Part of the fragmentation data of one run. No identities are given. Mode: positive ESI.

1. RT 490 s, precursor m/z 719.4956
++++, >50% at m/z 719.496.
++, 4-15% at m/z 716.507	717.516.
+, <4% at m/z 184.074	716.966.

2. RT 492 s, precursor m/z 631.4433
++++, >50% at m/z 631.443.
+, <4% at m/z 143.033	353.234	489.332	616.471	628.446	629.458.

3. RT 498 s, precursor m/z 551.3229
++++, >50% at m/z 551.322.
+++, 15-50% at m/z 519.308.
++, 4-15% at m/z 449.254	450.263	451.270	477.249	549.312	549.381.
+, <4% at m/z 421.183	478.253	495.268	520.307.

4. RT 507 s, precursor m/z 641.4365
++++, >50% at m/z 641.439.
++, 4-15% at m/z 133.086	305.160	524.359	545.346	639.433.
+, <4% at m/z 425.350	523.368	638.414.

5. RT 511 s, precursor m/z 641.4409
++++, >50% at m/z 641.439.
++, 4-15% at m/z 121.014	305.157	638.401	638.930	639.316	639.434	639.486.
+, <4% at m/z 306.159.

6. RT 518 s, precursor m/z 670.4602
++++, >50% at m/z 670.459.
++, 4-15% at m/z 667.430	667.475	668.445.
+, <4% at m/z 668.954.

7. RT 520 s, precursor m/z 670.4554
++++, >50% at m/z 670.457.
++, 4-15% at m/z 667.429.
+, <4% at m/z 667.508	668.452	668.520.

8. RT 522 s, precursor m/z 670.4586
++++, >50% at m/z 670.458.
++, 4-15% at m/z 407.204	667.497.
+, <4% at m/z 667.752	668.400	668.466	668.513.

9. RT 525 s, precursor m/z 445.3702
++++, >50% at m/z 442.379.
+++, 15-50% at m/z 95.087	135.120	443.335	443.385.
++, 4-15% at m/z 119.086	137.132	159.119	162.140	202.161	241.201	288.239	381.353.

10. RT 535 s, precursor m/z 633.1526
++++, >50% at m/z 633.152.
++, 4-15% at m/z 357.071.
+, <4% at m/z 223.065	224.064	225.058	227.037	267.001	269.005	283.053	285.014	286.013	287.009	299.068	301.060	355.068	356.075	358.068	373.097	629.464	630.464	631.406	631.453.

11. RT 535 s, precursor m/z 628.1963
++++, >50% at m/z 355.072.
+++, 15-50% at m/z 223.065	225.045	267.003	281.054	285.008	299.063	341.020	356.069	357.070	359.032	371.101.
++, 4-15% at m/z 73.047	149.045	150.047	167.055	207.037	224.066	282.049	301.060	360.027	625.344.

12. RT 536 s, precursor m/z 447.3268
++++, >50% at m/z 447.325.
++, 4-15% at m/z 199.151	444.283	445.368.
+, <4% at m/z 95.081.

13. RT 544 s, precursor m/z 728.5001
++++, >50% at m/z 728.500.
+, <4% at m/z 137.135	337.101	725.506	725.556.

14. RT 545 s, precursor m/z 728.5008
++++, >50% at m/z 728.500.
+, <4% at m/z 218.919	725.469	725.547.

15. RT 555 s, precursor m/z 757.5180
++++, >50% at m/z 757.520.
++, 4-15% at m/z 755.564.
+, <4% at m/z 184.075	337.108	365.140.

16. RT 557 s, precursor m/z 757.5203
++++, >50% at m/z 757.522.
+, <4% at m/z 184.075	337.103	457.316	755.556.

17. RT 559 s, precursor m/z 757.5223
++++, >50% at m/z 757.520.
+, <4% at m/z 99.081	184.074	389.257	447.301	621.431	754.529	755.506	755.563.

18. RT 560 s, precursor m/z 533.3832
++++, >50% at m/z 533.382.
++, 4-15% at m/z 318.793	408.790	453.785	531.387.
+, <4% at m/z 336.807	363.787	381.802	426.801.

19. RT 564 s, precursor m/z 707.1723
++++, >50% at m/z 707.171.
++, 4-15% at m/z 357.069.
+, <4% at m/z 147.067	223.064	224.062	225.051	281.050	300.064	301.064	343.014	355.071	356.073	358.078	359.068	365.138	371.100	372.103	431.093	704.514	705.530.

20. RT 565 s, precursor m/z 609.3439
++++, >50% at m/z 609.341.
+++, 15-50% at m/z 607.328.
++, 4-15% at m/z 131.091	284.818	423.368	424.373	606.451	607.415	607.450.

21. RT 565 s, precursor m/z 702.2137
++++, >50% at m/z 355.072.
+++, 15-50% at m/z 223.065	281.051	285.012	299.064	341.019	356.072	359.030	371.104	429.088.
++, 4-15% at m/z 149.046	207.034	224.066	225.043	267.001	297.084	300.065	342.021	357.069	372.101	373.099	430.088.

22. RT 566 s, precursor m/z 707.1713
++++, >50% at m/z 707.172.
++, 4-15% at m/z 357.066.
+, <4% at m/z 73.046	223.064	225.055	266.999	281.053	283.050	285.011	299.062	341.018	343.017	355.075	356.074	358.069	359.036	361.027	365.138	371.102	373.105	431.088	705.482.

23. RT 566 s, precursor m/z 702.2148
++++, >50% at m/z 223.065	355.071	356.072.
+++, 15-50% at m/z 266.999	281.054	285.012	299.063	341.018	357.072	359.030	371.105	429.090.
++, 4-15% at m/z 73.048	149.045	224.066	225.044	262.254	282.054	297.080	300.066	342.018	446.123.

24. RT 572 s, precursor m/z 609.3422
++++, >50% at m/z 609.341.
+++, 15-50% at m/z 423.364	607.326.
++, 4-15% at m/z 606.439.
+, <4% at m/z 184.889	283.265	299.062	607.439.

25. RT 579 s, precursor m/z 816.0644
++++, >50% at m/z 816.063.
++, 4-15% at m/z 634.582	635.584	652.583.
+, <4% at m/z 260.233	278.251	337.100	356.350	616.568	636.595	653.592	814.543.

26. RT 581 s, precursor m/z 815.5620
++++, >50% at m/z 815.562.
++, 4-15% at m/z 634.582	652.589.
+, <4% at m/z 157.102	184.076	260.232	261.226	296.259	337.112	356.354	365.145	621.435	635.589	636.600	653.595	813.571.

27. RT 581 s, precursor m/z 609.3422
++++, >50% at m/z 609.342.
+++, 15-50% at m/z 607.327.
+, <4% at m/z 184.889	607.425.

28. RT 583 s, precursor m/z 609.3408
++++, >50% at m/z 609.343.
+++, 15-50% at m/z 607.328.
++, 4-15% at m/z 355.073	606.439	607.486.

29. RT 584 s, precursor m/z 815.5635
++++, >50% at m/z 815.562.
+, <4% at m/z 337.109	447.294	505.330	795.545.

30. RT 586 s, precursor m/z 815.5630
++++, >50% at m/z 815.562.
+, <4% at m/z 99.079	117.092	175.139	447.300	505.327	621.419	811.623	812.615	813.556.

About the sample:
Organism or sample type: Homo sapiens
Instrument: maXis
Sample: clinical group: pregnant; material: rectal swab; treatment: before probiotic supplement; method: C18 RP-UHPLC, positive, Bruker maXis Impact
Data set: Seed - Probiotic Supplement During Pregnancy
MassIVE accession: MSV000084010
